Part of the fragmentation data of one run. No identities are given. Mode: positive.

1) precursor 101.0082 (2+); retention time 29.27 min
mz,intensity
53.003,6
55.055,29
56.050,11
57.070,95
59.061,56
60.045,12
72.081,6
83.060,3
84.044,4
101.008,19
119.019,100

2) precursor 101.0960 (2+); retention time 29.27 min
mz,intensity
53.003,6
55.055,30
56.050,11
57.070,93
59.061,56
60.045,15
72.081,5
83.049,3
83.060,2
84.044,4
119.019,100

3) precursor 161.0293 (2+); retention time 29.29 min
mz,intensity
87.044,3
101.008,14
119.019,100
120.019,4
137.029,35
143.035,7
161.029,6
179.040,7
179.057,3

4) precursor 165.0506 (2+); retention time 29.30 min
mz,intensity
69.034,6
101.008,12
109.101,2
119.019,61
124.024,10
137.029,21
142.035,100
160.045,19

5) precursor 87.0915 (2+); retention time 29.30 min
mz,intensity
53.039,2
59.049,3
59.061,4
70.065,62
87.092,100

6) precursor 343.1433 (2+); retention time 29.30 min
mz,intensity
57.070,9
70.065,8
74.060,20
86.060,39
98.060,14
110.060,9
111.007,5
139.002,60
157.013,55
158.081,9
176.092,19
186.087,6
204.097,5
221.124,22
246.119,29
261.030,20
263.146,100
264.149,6

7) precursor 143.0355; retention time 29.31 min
mz,intensity
101.008,18
102.009,7
119.019,100
120.019,36
125.025,2
137.029,32
138.030,11
143.035,24

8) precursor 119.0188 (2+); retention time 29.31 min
mz,intensity
59.061,31
60.045,2
79.054,2
87.055,7
91.054,48
101.008,16
119.019,100
137.029,30

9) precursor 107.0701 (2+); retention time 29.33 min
mz,intensity
52.319,2
63.011,2
63.044,5
64.032,2
73.645,2
89.060,100
91.054,7
92.886,3
111.405,3
115.975,3

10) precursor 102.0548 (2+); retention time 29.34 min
mz,intensity
56.050,100
57.070,5
58.073,5
60.045,9
74.060,3
84.044,28
102.055,20

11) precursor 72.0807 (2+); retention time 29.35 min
mz,intensity
55.055,6
57.058,2
60.520,1
72.081,100

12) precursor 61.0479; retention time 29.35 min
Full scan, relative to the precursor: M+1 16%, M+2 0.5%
mz,intensity
61.042,16
61.048,100

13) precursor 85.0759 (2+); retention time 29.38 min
mz,intensity
53.971,2
56.391,2
57.070,4
58.065,20
67.054,7
67.162,2
68.050,40
85.076,100
96.221,2
98.400,2
104.338,2

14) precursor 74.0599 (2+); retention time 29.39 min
mz,intensity
56.050,17
57.034,29
74.060,100

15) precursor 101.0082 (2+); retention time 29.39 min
mz,intensity
53.003,6
55.055,31
56.050,10
57.070,91
58.065,2
59.061,56
60.045,14
72.081,5
83.049,3
83.060,2
84.044,4
101.008,18
119.019,100

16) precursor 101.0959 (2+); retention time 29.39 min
mz,intensity
53.003,7
55.055,32
56.050,10
57.070,100
59.049,9
59.061,62
60.045,15
72.081,5
83.049,2
83.060,4
84.044,5
119.019,98

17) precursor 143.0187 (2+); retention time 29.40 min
mz,intensity
101.008,19
102.009,7
119.019,100
120.019,35
125.024,2
137.029,32
138.030,12
161.046,8

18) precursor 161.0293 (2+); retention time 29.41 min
mz,intensity
87.044,3
101.008,14
119.019,100
120.019,4
137.029,36
143.035,8
161.030,5
179.040,7
179.057,3

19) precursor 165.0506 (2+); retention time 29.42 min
mz,intensity
69.034,8
96.995,2
101.008,17
119.019,81
123.044,2
124.024,13
137.030,24
142.035,100
160.045,20

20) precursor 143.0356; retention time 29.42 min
mz,intensity
101.008,19
102.009,7
119.019,100
120.019,38
137.029,34
138.030,13
143.035,25

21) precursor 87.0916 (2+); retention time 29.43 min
mz,intensity
59.049,2
59.061,5
69.034,1
70.065,60
87.092,100

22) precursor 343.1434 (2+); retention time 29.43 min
mz,intensity
57.070,9
70.065,6
74.060,23
85.028,5
86.060,41
98.060,10
110.060,8
111.008,5
139.003,62
140.071,5
157.013,58
158.081,8
176.092,21
221.124,20
246.119,29
261.030,20
263.146,100
264.150,6

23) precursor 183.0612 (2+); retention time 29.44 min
mz,intensity
101.008,4
105.033,14
118.035,5
119.019,17
123.080,7
124.024,4
137.030,4
142.035,49
160.045,100
178.056,24

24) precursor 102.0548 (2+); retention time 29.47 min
mz,intensity
56.050,100
57.070,5
58.073,4
60.045,10
74.060,4
84.044,29
84.081,2
102.055,22

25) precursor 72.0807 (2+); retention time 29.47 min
mz,intensity
55.055,6
57.058,2
60.520,1
69.525,1
72.081,100

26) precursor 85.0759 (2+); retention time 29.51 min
mz,intensity
50.621,1
50.749,1
51.066,1
51.268,1
51.353,1
51.526,1
57.070,2
57.471,2
58.065,20
67.045,1
67.054,8
68.050,39
85.076,100
94.241,2
99.608,2
101.782,2

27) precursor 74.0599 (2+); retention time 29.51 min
mz,intensity
56.050,19
57.034,29
74.060,100

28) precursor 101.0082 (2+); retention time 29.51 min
mz,intensity
53.003,6
55.055,34
56.050,11
57.070,93
59.061,58
60.045,13
72.081,6
83.049,2
83.060,2
84.044,4
101.008,18
119.019,100

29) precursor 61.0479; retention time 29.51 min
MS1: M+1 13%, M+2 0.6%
mz,intensity
61.042,17
61.048,100

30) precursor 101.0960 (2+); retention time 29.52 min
mz,intensity
53.003,6
55.055,32
56.050,10
57.070,95
59.049,8
59.061,60
60.045,13
72.081,5
83.049,2
83.060,3
84.044,4
119.019,100

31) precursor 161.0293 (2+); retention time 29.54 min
mz,intensity
87.044,2
101.008,14
119.019,100
120.019,4
137.029,35
143.035,7
161.029,5
179.040,6
179.057,4

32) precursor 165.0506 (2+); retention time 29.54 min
mz,intensity
69.034,8
82.998,2
95.085,3
101.008,15
119.019,74
124.024,12
137.030,24
142.035,100
160.045,23

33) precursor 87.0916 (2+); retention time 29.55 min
mz,intensity
53.039,2
59.049,3
59.061,4
70.065,55
87.092,100

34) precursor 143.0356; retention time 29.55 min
mz,intensity
101.008,16
102.009,7
119.019,100
120.019,40
125.025,2
137.029,34
138.030,13
143.035,24

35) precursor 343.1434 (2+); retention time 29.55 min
mz,intensity
57.070,9
70.065,6
74.060,19
86.060,37
98.060,10
110.060,8
139.003,70
140.071,6
157.013,65
158.081,8
176.092,22
186.087,6
204.097,6
221.124,19
246.119,27
261.030,20
263.146,100
264.149,6

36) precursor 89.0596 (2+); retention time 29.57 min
mz,intensity
55.054,2
58.029,14
71.069,3
72.044,11
72.081,100
89.060,45

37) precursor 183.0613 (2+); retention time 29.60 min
mz,intensity
95.086,3
101.008,4
105.033,13
118.035,3
119.019,15
123.080,3
124.024,3
136.045,4
137.030,6
142.035,45
160.045,100
178.011,2
178.056,25

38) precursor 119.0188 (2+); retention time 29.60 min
mz,intensity
59.061,32
60.045,2
61.029,1
79.054,1
85.076,2
87.055,7
91.054,51
101.008,17
119.019,100
137.029,30

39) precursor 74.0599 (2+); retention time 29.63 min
mz,intensity
56.050,21
57.034,28
74.060,100

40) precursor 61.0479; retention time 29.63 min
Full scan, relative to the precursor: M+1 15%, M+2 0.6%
mz,intensity
61.042,17
61.048,100

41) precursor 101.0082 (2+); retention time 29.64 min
mz,intensity
53.003,6
55.055,33
56.050,11
57.070,97
59.061,60
60.045,17
72.081,7
83.049,3
83.060,3
84.044,5
101.008,17
119.019,100

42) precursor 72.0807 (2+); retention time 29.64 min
mz,intensity
55.055,8
57.058,3
60.520,1
72.081,100

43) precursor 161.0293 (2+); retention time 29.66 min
mz,intensity
87.044,3
101.008,14
119.019,100
120.019,4
137.029,35
143.035,7
161.029,6
179.040,7
179.057,3

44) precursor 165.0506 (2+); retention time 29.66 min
mz,intensity
69.034,7
95.085,3
101.008,14
109.101,2
119.019,74
124.024,10
137.030,23
142.035,100
160.045,19

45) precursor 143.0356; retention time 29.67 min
mz,intensity
101.008,15
102.009,8
119.019,100
120.019,38
125.025,2
137.029,31
138.030,12
143.035,22

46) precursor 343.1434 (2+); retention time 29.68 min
mz,intensity
57.070,10
58.065,5
70.065,6
74.060,18
86.060,37
98.060,12
110.060,7
139.003,70
140.071,4
157.013,67
158.081,8
176.092,21
186.087,6
204.098,6
221.124,17
246.119,26
261.030,22
263.146,100

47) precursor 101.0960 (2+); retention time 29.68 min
mz,intensity
53.003,6
55.055,27
56.050,10
57.070,85
59.061,58
60.045,14
72.081,5
83.049,3
83.060,3
84.044,3
119.019,100

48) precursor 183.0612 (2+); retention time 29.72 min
mz,intensity
101.008,3
105.033,17
118.035,3
119.019,13
123.081,5
124.024,3
136.046,3
137.030,5
142.035,42
160.045,100
178.056,25

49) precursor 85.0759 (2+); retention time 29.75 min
mz,intensity
56.050,2
57.070,8
58.027,2
58.065,25
64.330,2
64.969,2
65.329,2
67.054,19
68.050,47
85.076,100
104.467,2

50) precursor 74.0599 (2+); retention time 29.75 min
mz,intensity
56.050,17
57.034,27
74.060,100

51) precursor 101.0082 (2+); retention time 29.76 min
mz,intensity
53.003,7
55.055,31
56.050,10
57.070,100
59.061,60
60.045,17
72.081,6
83.049,3
83.060,4
84.044,4
101.008,20
119.019,100

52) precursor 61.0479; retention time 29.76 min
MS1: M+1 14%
mz,intensity
61.042,18
61.048,100

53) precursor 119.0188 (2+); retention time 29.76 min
mz,intensity
59.061,32
60.045,2
61.029,1
79.054,1
85.076,1
87.055,8
91.054,51
101.008,18
119.019,100
137.029,31

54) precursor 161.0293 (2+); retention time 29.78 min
mz,intensity
87.044,3
101.008,14
119.019,100
120.019,4
137.029,38
143.035,8
161.029,6
179.040,7
179.057,3

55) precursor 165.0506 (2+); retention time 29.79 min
mz,intensity
69.034,8
96.995,3
101.008,14
119.019,73
124.024,12
137.030,24
142.035,100
160.045,21

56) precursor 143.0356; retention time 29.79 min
mz,intensity
101.008,18
102.009,7
119.019,100
120.019,34
125.025,3
137.029,33
138.030,11
143.035,23

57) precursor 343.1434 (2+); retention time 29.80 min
mz,intensity
57.070,12
58.065,6
70.065,6
74.060,21
85.028,6
86.060,38
98.060,13
110.060,6
139.003,76
157.013,76
158.081,7
176.092,22
204.098,8
221.124,22
246.119,28
261.030,27
263.146,100
264.150,6

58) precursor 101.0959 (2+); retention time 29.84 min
mz,intensity
53.003,6
55.055,31
56.050,13
57.070,99
59.061,63
60.045,12
72.081,5
83.060,4
84.044,4
119.019,100

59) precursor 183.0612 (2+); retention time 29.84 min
mz,intensity
95.085,4
101.008,4
105.033,18
118.035,4
119.019,14
123.080,6
124.024,4
136.045,4
137.029,6
142.035,48
160.045,100
177.009,4
178.056,26

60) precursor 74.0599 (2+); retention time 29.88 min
mz,intensity
56.050,18
57.034,27
59.037,1
74.060,100

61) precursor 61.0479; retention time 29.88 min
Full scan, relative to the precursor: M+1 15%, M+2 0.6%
mz,intensity
61.042,18
61.048,100

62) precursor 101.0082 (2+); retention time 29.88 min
mz,intensity
53.003,6
55.055,31
56.050,10
57.070,89
59.061,57
60.045,15
72.081,5
83.049,3
83.060,4
84.044,4
101.008,14
119.019,100

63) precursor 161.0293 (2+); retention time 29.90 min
mz,intensity
87.044,3
101.008,13
119.019,100
120.019,4
137.029,33
143.035,7
161.029,6
179.040,6
179.057,3

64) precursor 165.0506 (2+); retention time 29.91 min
mz,intensity
69.034,8
96.995,2
101.008,15
119.019,77
124.024,9
137.029,27
142.035,100
160.045,22

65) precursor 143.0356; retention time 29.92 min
mz,intensity
101.008,16
102.009,6
119.019,100
120.019,36
137.029,35
138.030,13
143.035,25

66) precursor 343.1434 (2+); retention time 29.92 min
mz,intensity
57.070,11
58.065,5
70.065,6
74.060,20
85.028,5
86.060,38
98.060,11
110.060,8
111.007,5
139.003,78
157.013,82
158.081,9
176.092,23
204.098,6
221.124,18
246.119,27
261.030,26
263.146,100

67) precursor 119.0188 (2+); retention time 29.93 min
mz,intensity
59.061,34
60.045,2
61.029,2
85.076,2
87.055,8
91.054,52
101.008,16
119.019,100
137.029,30

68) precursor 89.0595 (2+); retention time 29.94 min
mz,intensity
55.055,3
58.029,22
66.548,2
69.015,2
72.044,6
72.081,100
85.600,3
86.507,2
89.060,71
96.028,3
100.024,2
105.563,2

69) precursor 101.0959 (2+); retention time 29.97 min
mz,intensity
53.003,5
55.055,34
56.050,9
57.070,100
58.065,2
59.061,60
60.045,14
72.081,6
83.049,3
83.060,3
84.044,5
119.019,99

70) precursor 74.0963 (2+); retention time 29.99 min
mz,intensity
56.050,6
57.034,11
74.096,100

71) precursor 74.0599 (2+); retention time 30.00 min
mz,intensity
56.050,15
57.034,26
74.060,100

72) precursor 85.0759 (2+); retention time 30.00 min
mz,intensity
57.070,2
57.986,1
58.065,17
65.142,2
67.054,10
67.893,1
68.050,32
68.246,1
85.076,100
88.690,2
90.868,2
92.368,2

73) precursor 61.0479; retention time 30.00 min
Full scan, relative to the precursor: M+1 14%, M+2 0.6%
mz,intensity
61.042,18
61.048,100

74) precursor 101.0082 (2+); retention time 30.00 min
mz,intensity
53.003,7
55.055,33
56.050,11
57.070,99
59.061,62
60.045,14
72.081,6
83.049,2
83.060,4
84.044,4
101.008,17
119.019,100

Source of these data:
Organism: Mus musculus
Mass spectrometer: Thermo Exactive Plus Orbitrap
Treatment: cystine starvation plus LPS
Material: bone marrow-derived macrophages
Method: HILIC, positive mode
Genotype: wild type
Time: 9 h
Run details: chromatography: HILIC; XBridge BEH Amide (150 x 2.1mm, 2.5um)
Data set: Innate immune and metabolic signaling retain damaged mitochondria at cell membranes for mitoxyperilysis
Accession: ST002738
